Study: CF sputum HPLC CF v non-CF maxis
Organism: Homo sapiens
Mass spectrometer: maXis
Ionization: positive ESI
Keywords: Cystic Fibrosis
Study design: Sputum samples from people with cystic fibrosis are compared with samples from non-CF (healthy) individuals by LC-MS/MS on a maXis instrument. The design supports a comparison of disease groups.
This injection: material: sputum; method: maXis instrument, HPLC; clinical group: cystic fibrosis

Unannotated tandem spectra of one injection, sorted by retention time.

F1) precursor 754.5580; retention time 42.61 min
MZ: [146.982, 184.075, 389.300, 549.485, 550.489, 571.469, 572.471, 573.484, 669.440, 695.462, 696.468, 697.482, 698.482, 728.524]
intensity: [999, 175, 67, 101, 89, 543, 170, 67, 56, 531, 231, 139, 54, 50]

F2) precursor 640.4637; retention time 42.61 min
MZ: [171.019, 185.137, 224.967, 226.957, 272.189, 302.717, 312.901, 391.308, 507.151, 559.260, 637.543, 638.511]
intensity: [882, 588, 676, 999, 734, 647, 647, 558, 558, 588, 529, 470]

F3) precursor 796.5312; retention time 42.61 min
MZ: [146.982, 164.006, 184.073, 226.954, 430.922, 545.457, 669.456, 670.448, 728.518, 729.523, 730.526, 735.511, 793.573, 794.513]
intensity: [124, 94, 999, 113, 54, 49, 194, 107, 986, 541, 176, 49, 66, 60]

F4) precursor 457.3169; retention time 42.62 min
MZ: [129.155, 141.124, 145.073, 187.034, 189.043, 233.053, 234.053, 251.069, 288.887, 301.191, 315.159, 345.178, 346.183, 455.324]
intensity: [69, 47, 85, 71, 51, 549, 71, 54, 58, 379, 127, 999, 254, 76]

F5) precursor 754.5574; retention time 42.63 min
MZ: [146.982, 147.984, 184.073, 361.273, 387.288, 441.237, 549.489, 550.490, 571.468, 572.467, 574.475, 695.462, 696.465, 697.476]
intensity: [999, 68, 260, 64, 100, 69, 145, 81, 620, 258, 63, 591, 329, 135]

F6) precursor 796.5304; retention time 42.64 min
MZ: [146.981, 184.073, 185.074, 226.951, 523.469, 545.446, 669.444, 670.446, 671.448, 728.520, 729.521, 730.526, 731.523, 794.556]
intensity: [192, 933, 59, 92, 57, 70, 234, 89, 59, 999, 446, 177, 71, 68]

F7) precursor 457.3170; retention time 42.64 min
MZ: [145.073, 175.020, 188.039, 233.054, 234.056, 301.191, 302.189, 320.202, 327.179, 344.976, 345.179, 346.182, 347.190, 455.184]
intensity: [269, 52, 60, 551, 65, 370, 112, 52, 50, 47, 999, 250, 50, 93]

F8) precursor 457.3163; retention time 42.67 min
MZ: [141.122, 145.074, 175.015, 233.053, 233.091, 234.056, 301.186, 302.195, 319.188, 345.179, 346.180, 415.261, 455.188, 455.278]
intensity: [47, 121, 41, 523, 41, 127, 414, 103, 66, 999, 258, 41, 92, 43]

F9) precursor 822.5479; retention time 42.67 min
MZ: [146.983, 184.073, 185.081, 226.952, 571.463, 695.466, 696.459, 754.535, 755.547, 756.536, 756.570, 758.544, 819.626, 822.550]
intensity: [104, 999, 123, 129, 81, 163, 107, 407, 202, 241, 143, 84, 84, 138]

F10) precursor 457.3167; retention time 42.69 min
MZ: [80.871, 121.106, 137.012, 145.074, 146.072, 178.097, 233.054, 301.189, 302.188, 345.180, 346.182, 347.188, 388.223, 401.170]
intensity: [59, 74, 51, 261, 59, 54, 563, 369, 59, 999, 266, 61, 59, 56]

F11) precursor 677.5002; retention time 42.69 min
MZ: [117.918, 125.001, 146.985, 184.073, 200.950, 216.923, 226.950, 391.210, 430.910, 433.228, 447.391, 489.375, 640.437, 640.961]
intensity: [256, 268, 268, 378, 195, 256, 999, 268, 183, 305, 232, 317, 232, 244]

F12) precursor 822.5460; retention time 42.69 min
MZ: [146.986, 184.073, 226.952, 449.176, 571.458, 572.488, 695.462, 696.469, 728.512, 754.535, 755.543, 756.548, 757.540, 763.573]
intensity: [151, 999, 107, 111, 134, 97, 201, 101, 104, 865, 312, 181, 90, 114]

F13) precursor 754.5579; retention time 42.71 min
MZ: [146.982, 184.073, 361.270, 362.282, 387.289, 388.293, 549.490, 550.488, 571.470, 572.473, 573.496, 695.463, 696.465, 697.469]
intensity: [999, 171, 80, 82, 100, 64, 159, 87, 541, 172, 70, 461, 240, 89]

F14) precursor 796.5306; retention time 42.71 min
MZ: [146.981, 184.074, 226.951, 545.453, 546.450, 669.449, 728.520, 729.523, 730.533, 754.542, 755.529, 793.586, 794.523, 794.594]
intensity: [249, 999, 115, 110, 77, 357, 989, 548, 103, 79, 77, 103, 88, 84]

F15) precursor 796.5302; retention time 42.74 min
MZ: [146.982, 158.964, 164.009, 184.073, 185.076, 523.472, 545.447, 669.447, 670.448, 728.520, 729.527, 730.524, 755.518, 794.500]
intensity: [214, 58, 124, 920, 153, 65, 119, 299, 85, 999, 543, 227, 59, 92]

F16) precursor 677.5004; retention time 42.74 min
MZ: [158.962, 161.118, 164.923, 197.978, 200.954, 205.124, 211.202, 226.953, 243.122, 294.933, 438.187, 618.446, 664.312, 674.559]
intensity: [434, 478, 456, 434, 543, 500, 413, 999, 478, 434, 434, 543, 565, 717]

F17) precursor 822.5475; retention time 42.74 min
MZ: [146.984, 148.987, 184.073, 185.077, 226.954, 362.924, 430.916, 571.473, 695.453, 696.471, 697.471, 754.535, 755.532, 756.544]
intensity: [150, 73, 999, 82, 144, 110, 134, 79, 162, 122, 79, 813, 354, 202]

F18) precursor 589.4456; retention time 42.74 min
MZ: [149.133, 170.063, 327.249, 363.209, 520.454, 521.381, 530.467, 586.438, 587.443]
intensity: [666, 733, 766, 799, 666, 999, 733, 633, 500]

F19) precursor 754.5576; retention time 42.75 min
MZ: [146.982, 184.073, 361.276, 363.287, 387.291, 549.482, 550.488, 551.497, 571.471, 572.475, 573.473, 695.461, 696.467, 697.472]
intensity: [999, 152, 134, 61, 52, 162, 55, 65, 504, 174, 70, 682, 246, 139]

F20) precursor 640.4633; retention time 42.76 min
MZ: [109.064, 210.227, 243.181, 294.936, 364.931, 371.221, 378.898, 437.189, 437.297, 507.148, 507.210, 637.419, 637.539, 638.618]
intensity: [633, 699, 866, 666, 733, 699, 666, 633, 733, 466, 699, 566, 999, 533]

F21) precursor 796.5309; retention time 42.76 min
MZ: [146.982, 164.007, 184.073, 226.951, 524.507, 545.459, 669.444, 670.448, 728.520, 729.523, 730.527, 735.531, 754.539, 794.605]
intensity: [258, 48, 999, 131, 54, 84, 176, 59, 979, 422, 92, 53, 72, 53]

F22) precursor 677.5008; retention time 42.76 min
MZ: [184.075, 226.954, 265.965, 321.157, 353.096, 371.213, 377.236, 381.205, 393.285, 543.528, 591.345, 596.505, 618.921, 641.462]
intensity: [328, 999, 447, 298, 298, 298, 388, 313, 328, 298, 358, 313, 328, 328]

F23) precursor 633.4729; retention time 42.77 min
MZ: [119.082, 158.964, 226.952, 227.957, 231.195, 294.940, 313.194, 362.930, 563.372, 563.450, 630.429, 630.519, 631.175]
intensity: [78, 345, 999, 74, 90, 78, 78, 136, 82, 70, 103, 86, 251]

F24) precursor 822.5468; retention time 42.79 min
MZ: [146.985, 158.961, 184.075, 185.073, 226.949, 362.926, 571.467, 695.461, 695.508, 696.484, 754.531, 755.538, 756.550, 757.582]
intensity: [191, 90, 999, 94, 118, 163, 139, 135, 104, 94, 565, 524, 236, 142]

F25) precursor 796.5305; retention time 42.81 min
MZ: [146.982, 158.967, 184.073, 185.077, 226.950, 545.455, 669.444, 670.447, 728.521, 728.698, 729.521, 730.525, 754.525, 794.498]
intensity: [281, 83, 805, 73, 94, 92, 281, 100, 999, 68, 403, 112, 78, 68]

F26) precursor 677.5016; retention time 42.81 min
MZ: [135.000, 146.983, 149.060, 156.177, 158.972, 159.801, 221.120, 226.950, 241.090, 263.237, 377.248, 399.257, 471.220, 545.453]
intensity: [741, 431, 482, 413, 396, 413, 379, 999, 327, 431, 448, 379, 362, 362]

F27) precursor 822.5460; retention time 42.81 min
MZ: [146.981, 184.073, 226.956, 523.471, 571.464, 670.456, 695.454, 696.456, 698.506, 729.529, 754.539, 755.539, 756.541, 757.534]
intensity: [153, 999, 157, 97, 101, 109, 246, 101, 101, 121, 781, 556, 185, 125]

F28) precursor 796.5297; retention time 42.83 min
MZ: [146.982, 164.008, 184.073, 185.077, 226.954, 545.453, 669.458, 670.452, 695.456, 728.523, 729.522, 730.520, 794.495, 794.534]
intensity: [242, 102, 999, 109, 139, 102, 206, 137, 67, 866, 447, 146, 67, 75]

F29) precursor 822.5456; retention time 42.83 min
MZ: [146.980, 148.997, 184.073, 185.080, 226.954, 430.908, 571.468, 695.462, 696.458, 754.532, 755.537, 756.547, 819.606, 820.614]
intensity: [163, 85, 999, 148, 138, 119, 104, 135, 97, 814, 481, 166, 94, 148]

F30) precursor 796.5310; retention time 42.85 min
MZ: [120.968, 146.982, 184.073, 362.925, 546.458, 669.447, 670.444, 728.522, 729.523, 730.525, 736.510, 754.557, 793.575, 794.505]
intensity: [66, 247, 915, 53, 82, 200, 143, 999, 528, 209, 59, 81, 62, 88]

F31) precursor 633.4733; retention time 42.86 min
MZ: [158.963, 226.951, 227.957, 228.960, 242.924, 284.269, 354.910, 362.924, 363.937, 371.355, 630.669, 631.168, 631.288, 631.755]
intensity: [138, 999, 61, 67, 61, 58, 58, 86, 61, 67, 64, 196, 58, 61]

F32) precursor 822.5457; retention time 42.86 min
MZ: [146.982, 184.073, 185.077, 226.950, 265.960, 362.922, 513.209, 572.476, 695.458, 754.537, 755.545, 756.555, 760.508, 820.620]
intensity: [404, 999, 262, 225, 125, 154, 142, 150, 212, 870, 437, 166, 183, 137]

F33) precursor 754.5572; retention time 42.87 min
MZ: [146.982, 147.983, 164.993, 184.074, 362.284, 387.296, 549.487, 550.490, 571.469, 572.473, 573.482, 695.462, 696.467, 697.472]
intensity: [999, 49, 39, 105, 55, 66, 158, 65, 385, 179, 78, 616, 268, 94]

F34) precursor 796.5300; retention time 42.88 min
MZ: [146.982, 184.074, 185.077, 430.908, 545.455, 546.447, 669.446, 670.448, 728.520, 729.522, 730.524, 731.530, 794.506, 794.604]
intensity: [192, 999, 94, 55, 84, 67, 180, 70, 915, 396, 117, 55, 101, 70]

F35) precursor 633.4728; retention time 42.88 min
MZ: [115.110, 158.964, 204.891, 226.951, 228.954, 314.998, 362.929, 368.293, 453.213, 519.362, 557.311, 571.342, 631.169, 631.903]
intensity: [83, 108, 83, 999, 79, 83, 101, 76, 97, 90, 72, 87, 234, 72]

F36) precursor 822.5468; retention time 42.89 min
MZ: [125.000, 146.980, 165.012, 184.073, 185.077, 279.264, 571.476, 695.464, 728.528, 754.534, 755.537, 756.547, 759.529, 818.625]
intensity: [75, 261, 108, 908, 125, 75, 149, 102, 139, 999, 359, 264, 88, 95]

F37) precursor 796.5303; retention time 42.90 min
MZ: [146.981, 184.073, 185.079, 226.952, 545.451, 546.468, 669.450, 728.518, 729.519, 730.521, 754.547, 793.527, 794.508, 796.520]
intensity: [206, 999, 104, 83, 138, 79, 226, 958, 462, 155, 128, 88, 83, 69]

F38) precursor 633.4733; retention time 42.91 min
MZ: [146.981, 158.966, 158.993, 162.063, 226.953, 231.192, 284.249, 285.199, 310.316, 412.353, 619.075, 631.168, 631.349, 631.514]
intensity: [87, 60, 101, 74, 999, 70, 77, 64, 74, 64, 80, 272, 90, 64]

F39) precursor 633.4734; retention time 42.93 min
MZ: [115.119, 158.961, 159.964, 162.195, 173.156, 208.111, 226.952, 251.123, 251.189, 294.936, 361.222, 395.192, 471.228, 631.179]
intensity: [80, 193, 80, 128, 181, 88, 999, 92, 88, 104, 84, 100, 92, 181]

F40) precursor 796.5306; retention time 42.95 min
MZ: [146.980, 184.074, 185.073, 226.955, 545.451, 546.462, 669.444, 670.463, 728.521, 729.524, 730.526, 754.523, 794.506, 794.589]
intensity: [156, 610, 66, 107, 83, 57, 221, 92, 999, 318, 59, 81, 86, 119]

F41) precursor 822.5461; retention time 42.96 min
MZ: [146.982, 184.073, 226.951, 362.923, 571.465, 572.475, 695.463, 696.469, 754.536, 755.545, 756.542, 757.551, 763.555, 820.508]
intensity: [216, 999, 188, 114, 184, 122, 208, 106, 901, 628, 241, 147, 151, 110]

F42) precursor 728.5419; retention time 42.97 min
MZ: [146.982, 147.986, 184.074, 185.079, 413.207, 523.474, 524.476, 525.481, 545.453, 546.458, 547.463, 669.447, 670.450, 671.452]
intensity: [922, 27, 999, 30, 30, 197, 88, 36, 504, 163, 36, 526, 215, 50]

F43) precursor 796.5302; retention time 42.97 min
MZ: [146.982, 164.008, 184.074, 185.074, 226.950, 545.447, 669.441, 670.446, 728.522, 729.521, 730.525, 731.536, 794.511, 796.524]
intensity: [410, 81, 856, 99, 168, 110, 298, 141, 999, 466, 72, 69, 74, 92]

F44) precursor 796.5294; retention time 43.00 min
MZ: [146.980, 184.073, 226.953, 362.928, 377.241, 545.452, 669.450, 670.446, 728.524, 729.520, 730.523, 752.522, 754.551, 794.495]
intensity: [252, 627, 151, 91, 67, 67, 234, 111, 999, 295, 148, 55, 91, 69]

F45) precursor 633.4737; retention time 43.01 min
MZ: [117.093, 155.068, 158.963, 177.114, 226.952, 227.956, 289.235, 362.922, 430.916, 557.498, 576.437, 588.177, 628.049, 631.171]
intensity: [91, 80, 134, 64, 999, 201, 91, 57, 57, 70, 70, 64, 70, 127]

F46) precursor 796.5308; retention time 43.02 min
MZ: [146.982, 184.074, 185.077, 545.454, 546.467, 653.585, 669.442, 670.463, 728.518, 729.522, 730.526, 783.561, 794.504, 794.615]
intensity: [211, 845, 174, 222, 57, 60, 280, 86, 999, 429, 121, 60, 121, 75]

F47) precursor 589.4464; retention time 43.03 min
MZ: [122.024, 135.004, 163.074, 226.950, 280.168, 313.211, 335.257, 393.293, 447.332, 522.257, 527.344, 570.743, 586.819, 587.401]
intensity: [638, 527, 527, 583, 555, 721, 583, 527, 555, 555, 638, 583, 610, 999]

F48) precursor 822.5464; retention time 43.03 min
MZ: [146.981, 184.073, 185.073, 226.953, 478.341, 571.467, 650.190, 659.638, 696.454, 728.516, 754.536, 755.532, 756.538, 757.564]
intensity: [252, 844, 248, 273, 92, 155, 97, 101, 126, 143, 999, 718, 113, 218]

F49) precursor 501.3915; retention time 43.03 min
MZ: [90.979, 121.023, 158.964, 161.024, 164.011, 193.091, 226.950, 227.952, 261.077, 282.282, 361.266, 362.922, 413.334, 488.856]
intensity: [303, 159, 806, 138, 152, 186, 999, 159, 145, 172, 138, 138, 179, 152]

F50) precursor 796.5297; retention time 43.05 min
MZ: [146.982, 184.074, 185.075, 221.182, 226.950, 430.916, 545.451, 669.444, 670.448, 728.521, 729.522, 730.530, 734.514, 794.499]
intensity: [255, 866, 84, 77, 120, 77, 80, 135, 80, 999, 359, 188, 75, 80]

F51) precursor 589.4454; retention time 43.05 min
MZ: [146.982, 179.091, 230.129, 239.232, 364.840, 371.213, 378.264, 385.260, 525.274, 555.857]
intensity: [999, 513, 540, 675, 513, 513, 513, 567, 513, 540]

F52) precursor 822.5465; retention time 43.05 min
MZ: [184.072, 185.078, 187.034, 226.949, 393.302, 513.221, 571.473, 572.467, 695.458, 698.480, 754.533, 755.542, 756.543, 757.550]
intensity: [835, 257, 110, 160, 105, 118, 160, 114, 362, 105, 999, 565, 384, 139]

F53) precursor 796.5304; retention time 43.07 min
MZ: [146.981, 164.008, 184.074, 185.074, 197.084, 226.949, 377.241, 545.454, 612.523, 669.448, 670.448, 728.523, 729.521, 730.524]
intensity: [156, 64, 999, 59, 78, 102, 60, 60, 66, 245, 92, 866, 399, 123]

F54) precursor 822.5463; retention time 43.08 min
MZ: [139.077, 146.983, 184.074, 204.070, 226.953, 655.488, 669.442, 695.464, 696.456, 754.534, 755.543, 756.538, 759.520, 818.608]
intensity: [80, 309, 999, 80, 178, 84, 171, 131, 167, 923, 556, 236, 94, 171]

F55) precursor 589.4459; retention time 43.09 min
MZ: [160.944, 258.121, 266.168, 294.220, 313.285, 316.128, 377.253, 378.257, 473.389, 544.474, 545.356, 559.989, 587.401, 587.448]
intensity: [703, 740, 851, 851, 703, 703, 999, 777, 703, 703, 777, 740, 814, 999]

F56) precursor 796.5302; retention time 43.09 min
MZ: [146.982, 164.009, 184.073, 185.074, 362.921, 524.467, 545.454, 611.496, 669.446, 670.448, 728.518, 729.524, 730.534, 794.506]
intensity: [160, 64, 999, 139, 99, 66, 215, 70, 185, 143, 927, 388, 108, 128]

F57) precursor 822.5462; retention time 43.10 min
MZ: [184.073, 198.975, 226.950, 237.109, 430.926, 549.506, 571.475, 572.467, 695.480, 728.524, 754.534, 755.543, 756.547, 820.603]
intensity: [533, 64, 119, 77, 74, 87, 85, 66, 135, 90, 999, 350, 156, 74]

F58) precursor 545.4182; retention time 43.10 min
MZ: [135.004, 146.977, 158.965, 202.120, 243.215, 250.175, 270.238, 377.255, 418.268, 459.341, 516.047, 543.227, 543.396, 543.500]
intensity: [389, 322, 999, 356, 322, 372, 356, 406, 440, 356, 406, 356, 525, 356]

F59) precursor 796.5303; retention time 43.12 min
MZ: [146.982, 184.073, 226.948, 362.928, 523.468, 545.452, 669.445, 670.455, 725.560, 728.520, 729.527, 730.528, 794.543, 794.602]
intensity: [252, 812, 92, 62, 63, 78, 280, 69, 63, 999, 424, 121, 123, 77]

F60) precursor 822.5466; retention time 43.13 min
MZ: [86.093, 146.981, 184.074, 185.079, 362.936, 571.460, 695.462, 696.460, 697.476, 728.524, 754.536, 755.541, 756.548, 820.614]
intensity: [95, 245, 853, 102, 89, 95, 242, 118, 95, 115, 999, 391, 216, 102]
